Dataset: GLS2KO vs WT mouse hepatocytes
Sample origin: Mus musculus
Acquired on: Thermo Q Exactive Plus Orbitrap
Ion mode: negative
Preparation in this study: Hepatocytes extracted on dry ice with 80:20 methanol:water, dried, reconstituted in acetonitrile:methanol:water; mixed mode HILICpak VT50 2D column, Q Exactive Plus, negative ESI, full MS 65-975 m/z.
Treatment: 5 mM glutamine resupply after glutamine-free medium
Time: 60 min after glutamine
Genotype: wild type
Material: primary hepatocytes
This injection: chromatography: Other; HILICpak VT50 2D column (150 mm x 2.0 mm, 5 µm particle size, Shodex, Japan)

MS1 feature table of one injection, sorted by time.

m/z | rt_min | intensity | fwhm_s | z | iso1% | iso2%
184.8641 | 19.56 | 7.6e4 | 143 | - | - | -
242.0652 | 19.58 | 1.7e5 | 154 | - | - | -
126.8840 | 19.58 | 5.0e4 | 5 | - | - | -
127.6028 | 19.59 | 6.5e4 | 8 | - | - | -
126.7601 | 19.62 | 1.0e5 | 4 | - | - | -
126.8850 | 19.65 | 5.1e4 | 9 | - | - | -
127.6021 | 19.67 | 6.8e4 | 9 | - | - | -
72.9933 | 19.67 | 6.5e4 | 17 | - | - | -
127.2554 | 19.67 | 4.3e4 | 7 | - | - | -
126.7591 | 19.68 | 2.8e5 | 5 | - | - | -
126.9514 | 19.68 | 5.6e4 | 5 | - | - | -
126.9254 | 19.70 | 6.7e4 | 6 | - | - | -
126.8839 | 19.70 | 6.0e4 | 3 | - | - | -
83.0253 | 19.71 | 1.6e5 | 24 | - | - | -
126.7601 | 19.71 | 1.5e5 | 4 | - | - | -
85.0046 | 19.71 | 1.4e5 | 5 | - | - | -
126.8586 | 19.71 | 7.5e4 | 15 | - | - | -
142.0512 | 19.71 | 6.1e4 | 276 | - | - | -
126.2140 | 19.77 | 5.1e4 | 13 | - | - | -
85.0046 | 19.78 | 1.1e5 | 5 | - | - | -
126.8851 | 19.78 | 7.9e4 | 6 | - | - | -
126.9515 | 19.84 | 5.5e4 | 11 | - | - | -
69.0096 | 19.87 | 7.0e4 | 5 | - | - | -
266.9142 | 19.93 | 4.4e4 | 18 | - | - | -
126.8584 | 19.94 | 7.2e4 | 19 | - | - | -
98.8487 | 19.94 | 5.6e4 | 7 | - | - | -
127.6024 | 19.94 | 5.6e4 | 11 | - | - | -
126.2138 | 19.94 | 5.5e4 | 12 | - | - | -
126.7601 | 19.96 | 1.7e5 | 4 | - | - | -
73.0297 | 19.96 | 5.5e4 | 11 | - | - | -
126.8850 | 19.97 | 5.3e4 | 12 | - | - | -
91.0039 | 19.99 | 2.8e5 | 146 | - | - | -
83.0253 | 19.99 | 1.6e5 | 21 | - | - | -
69.0096 | 19.99 | 9.2e4 | 14 | - | - | -
72.9933 | 19.99 | 7.9e4 | 18 | - | - | -
126.9521 | 20.00 | 7.4e4 | 8 | - | - | -
76.0124 | 20.02 | 5.5e4 | 7 | - | - | -
127.6028 | 20.03 | 6.7e4 | 5 | - | - | -
126.2142 | 20.03 | 6.6e4 | 11 | - | - | -
126.8848 | 20.05 | 7.8e4 | 18 | - | - | -
126.9264 | 20.05 | 6.7e4 | 6 | - | - | -
182.0439 | 20.05 | 6.0e4 | 32 | - | - | -
126.9515 | 20.05 | 5.8e4 | 6 | - | - | -
99.0498 | 20.11 | 6.3e4 | 4 | - | - | -
126.5566 | 20.11 | 5.9e4 | 8 | - | - | -
75.0753 | 20.11 | 4.5e4 | 3 | - | - | -
127.2549 | 20.11 | 4.4e4 | 17 | - | - | -
310.1029 | 20.12 | 7.5e4 | 30 | - | - | -
126.2135 | 20.12 | 6.4e4 | 8 | - | - | -
98.8486 | 20.12 | 4.8e4 | 4 | - | - | -
217.0835 | 20.12 | 4.5e4 | 31 | - | - | -
127.6025 | 20.15 | 5.6e4 | 3 | - | - | -
126.9511 | 20.15 | 5.1e4 | 3 | - | - | -
126.7600 | 20.19 | 1.6e5 | 4 | - | - | -
172.0366 | 20.19 | 7.5e4 | 25 | 2 | 13 | -
415.9605 | 20.19 | 4.2e4 | 38 | - | - | -
367.0629 | 20.23 | 1.3e5 | 21 | 1 | 11 | -
89.0247 | 20.28 | 8.8e4 | 66 | - | - | -
83.0253 | 20.29 | 1.7e5 | 6 | - | - | -
101.0246 | 20.29 | 1.4e5 | 30 | - | - | -
85.0046 | 20.29 | 1.4e5 | 47 | - | - | -
72.9933 | 20.29 | 8.6e4 | 36 | - | - | -
126.9519 | 20.29 | 7.5e4 | 11 | - | - | -
127.6030 | 20.29 | 4.5e4 | 14 | - | - | -
127.0518 | 20.31 | 1.7e5 | 5 | - | - | -
126.7600 | 20.31 | 1.4e5 | 6 | - | - | -
126.8848 | 20.31 | 6.0e4 | 7 | - | - | -
126.8584 | 20.32 | 6.2e4 | 9 | - | - | -
126.9260 | 20.34 | 5.0e4 | 7 | - | - | -
99.0498 | 20.37 | 5.3e4 | 6 | - | - | -
98.8485 | 20.37 | 5.2e4 | 7 | - | - | -
333.0603 | 20.40 | 5.6e4 | 36 | - | - | -
126.9249 | 20.43 | 5.2e4 | 4 | - | - | -
126.8851 | 20.43 | 4.8e4 | 10 | - | - | -
126.8587 | 20.44 | 5.9e4 | 8 | - | - | -
126.2143 | 20.46 | 4.2e4 | 16 | - | - | -
251.0713 | 20.47 | 1.4e5 | 14 | 1 | 8 | 3
69.0096 | 20.47 | 7.3e4 | 16 | - | - | -
126.9516 | 20.47 | 7.0e4 | 5 | - | - | -
83.0253 | 20.49 | 1.5e5 | 14 | - | - | -
126.8853 | 20.49 | 8.0e4 | 4 | - | - | -
126.9257 | 20.50 | 5.0e4 | 6 | - | - | -
69.0096 | 20.54 | 6.0e4 | 3 | - | - | -
127.6022 | 20.56 | 6.3e4 | 17 | - | - | -
126.8852 | 20.56 | 5.2e4 | 6 | - | - | -
126.5567 | 20.57 | 5.9e4 | 5 | 3 | 29 | -
126.8581 | 20.57 | 5.3e4 | 6 | - | - | -
126.9513 | 20.57 | 5.1e4 | 7 | - | - | -
91.0037 | 20.60 | 2.1e5 | 5 | - | - | -
69.0096 | 20.60 | 7.0e4 | 6 | - | - | -
99.0499 | 20.60 | 5.1e4 | 4 | - | - | -
101.0246 | 20.63 | 1.2e5 | 6 | - | - | -
126.9517 | 20.63 | 7.2e4 | 14 | - | - | -
126.9254 | 20.64 | 6.7e4 | 13 | - | - | -
127.0524 | 20.67 | 8.8e4 | 5 | - | - | -
173.1016 | 20.67 | 5.9e4 | 278 | - | - | -
126.8587 | 20.69 | 6.3e4 | 17 | - | - | -
91.0039 | 20.72 | 2.3e5 | 11 | - | - | -
85.0045 | 20.73 | 1.2e5 | 10 | - | - | -
323.9724 | 20.73 | 7.7e4 | 54 | - | - | -
69.0096 | 20.73 | 7.4e4 | 5 | - | - | -
126.8849 | 20.73 | 6.4e4 | 4 | - | - | -
126.8590 | 20.73 | 6.3e4 | 7 | - | - | -
127.6027 | 20.73 | 5.3e4 | 6 | - | - | -
101.0246 | 20.75 | 1.3e5 | 8 | - | - | -
142.9964 | 20.75 | 1.3e5 | 93 | - | - | -
211.8832 | 20.75 | 8.4e4 | 154 | - | - | -
187.1093 | 20.75 | 5.9e4 | 236 | - | - | -
269.0761 | 20.75 | 4.8e4 | 34 | - | - | -
126.7599 | 20.76 | 1.9e5 | 8 | - | - | -
127.0522 | 20.76 | 1.3e5 | 6 | - | - | -
126.9518 | 20.78 | 6.3e4 | 15 | - | - | -
91.0039 | 20.81 | 2.4e5 | 3 | - | - | -
89.0246 | 20.81 | 8.0e4 | 19 | - | - | -
99.0499 | 20.81 | 5.4e4 | 5 | - | - | -
75.0753 | 20.81 | 4.8e4 | 5 | - | - | -
126.8586 | 20.85 | 6.7e4 | 20 | - | - | -
126.8850 | 20.85 | 4.4e4 | 21 | - | - | -
72.9933 | 20.87 | 6.5e4 | 10 | - | - | -
126.9257 | 20.93 | 5.6e4 | 4 | - | - | -
127.0512 | 20.94 | 2.8e5 | 4 | - | - | -
126.7588 | 20.94 | 2.2e5 | 6 | - | - | -
247.0941 | 20.94 | 1.7e5 | 34 | 1 | 11 | -
126.9522 | 20.95 | 5.9e4 | 9 | - | - | -
127.0522 | 20.98 | 1.6e5 | 6 | - | - | -
127.6019 | 20.98 | 5.1e4 | 21 | - | - | -
182.9890 | 21.01 | 2.9e5 | 159 | - | - | -
83.0253 | 21.01 | 1.5e5 | 64 | - | - | -
127.0521 | 21.01 | 1.5e5 | 4 | - | - | -
101.0246 | 21.01 | 1.5e5 | 30 | 1 | 3 | -
85.0046 | 21.01 | 1.4e5 | 12 | - | - | -
89.0247 | 21.01 | 1.1e5 | 58 | - | - | -
72.9933 | 21.01 | 1.1e5 | 9 | - | - | -
119.0353 | 21.01 | 8.1e4 | 79 | - | - | -
69.0096 | 21.01 | 7.8e4 | 9 | - | - | -
91.0039 | 21.03 | 2.5e5 | 21 | - | - | -
126.7596 | 21.09 | 1.2e5 | 5 | - | - | -
99.0498 | 21.09 | 5.9e4 | 10 | - | - | -
126.2139 | 21.09 | 4.6e4 | 10 | - | - | -
126.7600 | 21.10 | 1.9e5 | 3 | - | - | -
72.9933 | 21.15 | 8.0e4 | 5 | - | - | -
126.8849 | 21.15 | 4.3e4 | 20 | - | - | -
126.8592 | 21.17 | 4.1e4 | 4 | - | - | -
126.7602 | 21.18 | 6.9e4 | 4 | - | - | -
126.0312 | 21.18 | 5.4e4 | 60 | - | - | -
117.0004 | 21.18 | 4.3e4 | 65 | - | - | -
396.0474 | 21.22 | 1.6e5 | 38 | 1 | 12 | -
477.9542 | 21.22 | 6.5e4 | 42 | - | - | -
126.9512 | 21.22 | 4.6e4 | 8 | - | - | -
85.0046 | 21.27 | 1.2e5 | 29 | - | - | -
119.0353 | 21.27 | 9.3e4 | 40 | - | - | -
69.0096 | 21.27 | 9.1e4 | 17 | - | - | -
98.8487 | 21.27 | 6.6e4 | 6 | - | - | -
126.2136 | 21.27 | 5.7e4 | 10 | - | - | -
74.9425 | 21.27 | 4.2e4 | 5 | - | - | -
161.0459 | 21.29 | 6.6e4 | 21 | - | - | -
127.0515 | 21.30 | 2.3e5 | 5 | - | - | -
455.9722 | 21.30 | 1.1e5 | 36 | - | - | -
126.9513 | 21.30 | 4.8e4 | 5 | - | - | -
165.0197 | 21.31 | 5.4e4 | 31 | - | - | -
126.9253 | 21.31 | 5.3e4 | 5 | - | - | -
126.9526 | 21.33 | 4.2e4 | 11 | - | - | -
126.7601 | 21.34 | 5.9e4 | 5 | - | - | -
308.0732 | 21.36 | 1.3e5 | 25 | - | - | -
635.1461 | 21.36 | 7.0e4 | 22 | - | - | -
72.9933 | 21.41 | 8.7e4 | 16 | - | - | -
131.0352 | 21.42 | 4.9e4 | 37 | - | - | -
159.0110 | 21.45 | 4.8e4 | 20 | - | - | -
76.0124 | 21.47 | 5.2e4 | 5 | - | - | -
126.9256 | 21.47 | 4.8e4 | 8 | - | - | -
126.7602 | 21.48 | 6.1e4 | 7 | - | - | -
69.0096 | 21.54 | 7.6e4 | 6 | - | - | -
76.0123 | 21.54 | 5.9e4 | 4 | - | - | -
72.9933 | 21.56 | 7.3e4 | 11 | - | - | -
126.7590 | 21.57 | 2.7e5 | 6 | - | - | -
127.0511 | 21.57 | 2.6e5 | 13 | - | - | -
128.0355 | 21.57 | 1.5e5 | 49 | 1 | 8 | -
126.8850 | 21.57 | 5.6e4 | 4 | - | - | -
296.6178 | 21.57 | 4.5e4 | 20 | 2 | 27 | -
126.9514 | 21.61 | 4.3e4 | 7 | - | - | -
126.2138 | 21.61 | 4.2e4 | 15 | - | - | -
126.7595 | 21.64 | 2.2e5 | 4 | - | - | -
127.6025 | 21.72 | 4.6e4 | 13 | - | - | -
91.0039 | 21.73 | 2.5e5 | 10 | - | - | -
182.9890 | 21.73 | 2.3e5 | 69 | - | - | -
83.0253 | 21.73 | 1.3e5 | 13 | - | - | -
85.0046 | 21.73 | 1.3e5 | 66 | - | - | -
101.0246 | 21.73 | 1.2e5 | 39 | 1 | 2 | -
76.0123 | 21.73 | 8.7e4 | 20 | - | - | -
72.9933 | 21.73 | 8.1e4 | 9 | - | - | -
126.8854 | 21.73 | 4.3e4 | 9 | - | - | -
126.9519 | 21.75 | 5.5e4 | 11 | - | - | -
126.9526 | 21.79 | 4.3e4 | 7 | - | - | -
126.9255 | 21.81 | 4.8e4 | 5 | - | - | -
91.0039 | 21.82 | 2.3e5 | 4 | - | - | -
126.7599 | 21.82 | 1.1e5 | 6 | - | - | -
203.0679 | 21.82 | 9.6e4 | 19 | - | - | -
126.8583 | 21.82 | 5.8e4 | 5 | - | - | -
69.0096 | 21.84 | 8.5e4 | 28 | - | - | -
126.5565 | 21.84 | 4.1e4 | 6 | - | - | -
